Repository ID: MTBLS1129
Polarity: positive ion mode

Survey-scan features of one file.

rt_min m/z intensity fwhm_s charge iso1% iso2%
6.80 537.348 9.8e3 3 - - -
6.80 512.307 5.9e3 3 1 22 -
6.80 255.942 5.6e3 5 - - -
6.80 125.085 5.4e3 24 - - -
6.80 534.391 5.2e3 4 1 27 -
6.80 287.662 5.2e3 5 - - -
6.80 485.232 4.0e3 3 - - -
6.80 558.352 3.6e3 6 - - -
6.80 413.270 3.1e3 2 - - -
6.80 97.992 1.8e4 31 - - -
6.80 158.027 1.8e4 32 - - -
6.80 142.977 1.5e4 30 - - -
6.80 560.381 4.4e3 4 1 27 -
6.80 502.375 3.8e3 5 1 23 -
6.80 226.157 2.8e3 3 - - -
6.81 167.011 8.2e3 30 - - -
6.81 217.104 4.8e3 4 - - -
6.81 226.160 2.8e3 3 - - -
6.81 184.002 6.0e3 19 - - -
6.81 463.301 3.9e3 5 - - -
6.81 232.927 3.2e3 28 - - -
6.81 438.299 3.0e3 12 - - -
6.82 313.273 1.1e4 6 1 19 -
6.82 507.267 8.0e3 5 - - -
6.82 217.107 4.7e3 3 - - -
6.82 413.265 3.2e3 8 - - -
6.83 523.234 8.3e3 6 - - -
6.83 375.249 5.2e3 4 1 19 -
6.83 419.275 4.6e3 5 1 33 -
6.83 272.933 3.9e3 12 - - -
6.83 82.015 3.1e3 18 - - -
6.83 218.151 2.7e3 30 - - -
6.83 450.283 5.1e3 3 - - -
6.83 239.966 4.6e3 12 - - -
6.84 110.008 1.0e4 30 1 16 -
6.84 282.903 2.8e3 2 - - -
6.84 533.388 7.6e3 18 - - -
6.84 665.468 4.9e3 23 - - -
6.84 472.396 4.2e3 3 1 34 -
6.84 538.343 3.1e3 15 - - -
6.85 245.635 2.2e4 3 2 25 -
6.85 360.361 1.7e4 3 1 26 -
6.85 452.530 1.3e4 2 - - -
6.85 490.260 1.2e4 2 - - -
6.85 447.218 1.0e4 3 1 19 -
6.85 280.297 5.5e3 3 1 22 -
6.85 470.233 3.3e3 3 - - -
6.85 346.273 4.2e3 3 1 17 -
6.85 306.670 3.1e3 4 2 39 -
6.86 574.386 1.2e4 3 1 32 -
6.86 346.268 4.5e3 3 - - -
6.86 516.356 3.7e3 5 - - -
6.86 73.532 3.2e3 31 - - -
6.86 496.374 7.9e3 3 1 22 -
6.86 324.290 4.8e3 3 1 22 -
6.86 466.328 3.4e3 5 - - -
6.86 596.368 3.2e3 4 - - -
6.87 229.139 3.5e3 3 - - -
6.87 709.491 2.7e3 12 - - -
6.87 722.518 3.5e3 4 1 39 -
6.87 310.308 3.1e3 4 - - -
6.88 520.272 2.1e4 3 1 24 -
6.88 477.228 1.5e4 3 1 18 -
6.88 566.276 4.7e3 3 1 34 -
6.88 269.643 4.1e3 3 2 29 -
6.88 482.551 9.7e3 2 - - -
6.88 538.246 4.1e3 2 1 34 40
6.88 501.298 3.6e3 2 2 56 -
6.88 302.614 3.1e3 4 - - -
6.88 588.255 3.1e3 3 - - -
6.88 261.653 2.9e3 3 - - -
6.89 440.371 2.8e3 3 - - -
6.89 330.250 2.7e3 4 - - -
6.90 524.607 1.9e4 2 - - -
6.90 490.329 1.8e4 4 1 20 6
6.90 184.072 8.0e3 2 - - -
6.90 562.326 6.6e3 2 1 28 12
6.90 631.330 4.6e3 3 1 28 -
6.90 627.540 4.0e3 2 - - -
6.90 364.251 3.6e3 3 - - -
6.90 294.187 3.1e3 3 2 37 -
6.91 608.323 1.5e4 3 1 29 7
6.91 282.164 1.5e4 3 - - -
6.91 323.638 5.9e3 3 2 31 -
6.91 290.669 4.6e3 4 2 35 -
6.91 506.360 4.5e3 4 - - -
6.92 471.246 4.9e3 7 - - -
6.92 229.142 3.9e3 16 - - -
6.92 337.271 3.3e3 8 - - -
6.92 431.254 6.3e3 7 1 24 -
6.92 124.958 2.8e3 29 - - -
6.94 487.212 5.0e3 6 1 27 -
6.94 244.110 3.7e3 5 - - -
6.94 134.117 3.6e3 30 - - -
6.94 312.363 8.5e3 3 - - -
6.95 239.966 4.2e3 6 - - -
6.95 399.770 3.7e3 22 - - -
6.95 272.933 3.4e3 5 - - -
6.95 184.003 5.7e3 4 - - -
6.95 732.547 3.3e3 3 1 38 -
6.95 538.342 2.8e3 4 - - -
6.96 99.513 7.5e3 29 - - -
6.96 115.963 6.1e3 32 - - -
6.96 603.535 3.9e3 28 - - -
6.96 437.195 3.1e3 12 - - -
6.96 478.328 9.2e3 3 1 25 -
6.96 185.115 5.2e3 27 - - -
6.96 627.540 4.5e3 5 - - -
6.96 400.379 4.3e3 3 1 27 -
6.96 149.081 3.9e3 29 - - -
6.96 301.075 3.7e3 25 - - -
6.96 100.510 3.5e3 28 - - -
6.97 309.204 9.5e3 3 1 16 -
6.97 239.962 4.2e3 3 - - -
6.97 282.635 2.7e3 3 - - -
6.97 225.911 8.2e3 22 - - -
6.97 574.388 7.2e3 4 1 32 -
6.97 625.391 5.3e3 32 - - -
6.97 688.521 4.1e3 3 - - -
6.97 362.236 2.9e3 6 - - -
6.98 526.313 7.6e3 3 - - -
6.98 184.985 6.4e3 23 - - -
6.98 665.462 4.6e3 3 - - -
6.98 413.269 4.2e3 4 - - -
6.98 337.104 3.7e3 26 - - -
6.98 297.240 3.3e3 4 1 20 -
6.98 125.085 6.0e3 6 - - -
6.98 605.550 5.8e3 31 - - -
6.99 508.338 7.6e3 3 1 24 -
7.00 644.497 5.5e3 3 1 32 -
7.00 572.368 2.1e4 2 1 22 -
7.00 808.582 1.3e4 2 1 41 -
7.00 725.554 8.1e3 2 - - -
7.00 810.593 7.7e3 2 1 38 -
7.00 448.288 7.3e3 2 - - -
7.00 588.260 7.0e3 2 - - -
7.00 441.189 7.0e3 3 - - -
7.00 596.368 5.4e3 2 - - -
7.00 605.250 3.3e3 3 - - -
7.00 780.545 3.0e3 3 - - -
7.00 768.585 2.8e3 2 - - -
7.01 151.035 6.5e3 16 - - -
7.02 261.646 1.6e4 3 - - -
7.02 529.256 1.0e4 2 2 46 -
7.02 302.615 7.3e3 3 2 36 -
7.02 583.266 6.6e3 3 1 26 -
7.02 600.469 4.6e3 3 - - -
7.02 495.240 4.5e3 3 - - -
7.02 620.197 4.1e3 3 1 34 -
7.02 311.605 2.8e3 2 - - -
7.02 403.237 2.7e3 4 - - -
7.02 550.387 2.2e4 2 1 21 -
7.02 518.255 2.0e4 4 1 17 -
7.02 760.928 1.8e4 3 2 75 -
7.02 500.245 1.4e4 4 - - -
7.02 520.775 1.4e4 3 1 15 -
7.02 512.284 1.1e4 3 2 76 -
7.02 270.144 9.4e3 3 - - -
7.02 958.539 9.1e3 3 - - -
7.02 252.649 7.5e3 4 - - -
7.02 271.984 7.2e3 4 - - -
7.02 443.251 6.9e3 5 - - -
7.02 752.940 6.0e3 2 2 88 -
7.02 281.151 5.4e3 4 - - -
7.02 270.625 5.1e3 2 - - -
7.02 579.270 4.8e3 3 - - -
7.02 501.527 4.7e3 2 - - -
7.02 994.097 4.0e3 2 1 39 -
7.02 770.913 3.9e3 3 - - -
7.02 577.249 3.9e3 3 - - -
7.02 494.812 3.5e3 3 - - -
7.02 470.771 3.0e3 3 - - -
7.03 482.946 2.1e4 2 - - -
7.03 421.271 2.0e4 4 1 19 -
7.03 940.532 1.0e4 3 1 45 24
7.03 485.152 9.7e3 2 - - -
7.03 487.914 9.0e3 2 - - -
7.03 271.980 6.9e3 4 - - -
7.03 503.292 6.1e3 4 2 36 -
7.03 367.184 4.9e3 5 - - -
7.03 769.911 4.5e3 2 - - -
7.03 273.166 2.3e4 5 - - -
7.03 290.140 1.2e4 4 - - -
7.03 459.218 6.0e3 4 1 19 -
7.04 781.951 1.0e4 3 2 80 -
7.04 492.297 4.1e3 3 - - -
7.04 159.947 2.9e3 6 - - -
7.04 790.938 2.8e3 3 2 69 -
7.05 531.308 2.2e4 3 2 51 -
7.05 522.556 5.8e3 2 - - -
7.05 177.958 5.1e3 6 - - -
7.05 773.961 4.1e3 3 2 97 -
7.05 361.199 3.3e3 1 3 49 -
7.05 500.800 9.4e3 3 - - -
7.05 283.661 7.9e3 3 2 30 -
7.05 532.807 4.1e3 4 - - -
7.05 550.284 3.6e3 3 1 53 -
7.06 184.073 1.9e4 4 - - -
7.06 311.164 1.1e4 4 2 33 -
7.06 541.295 1.1e4 4 2 50 -
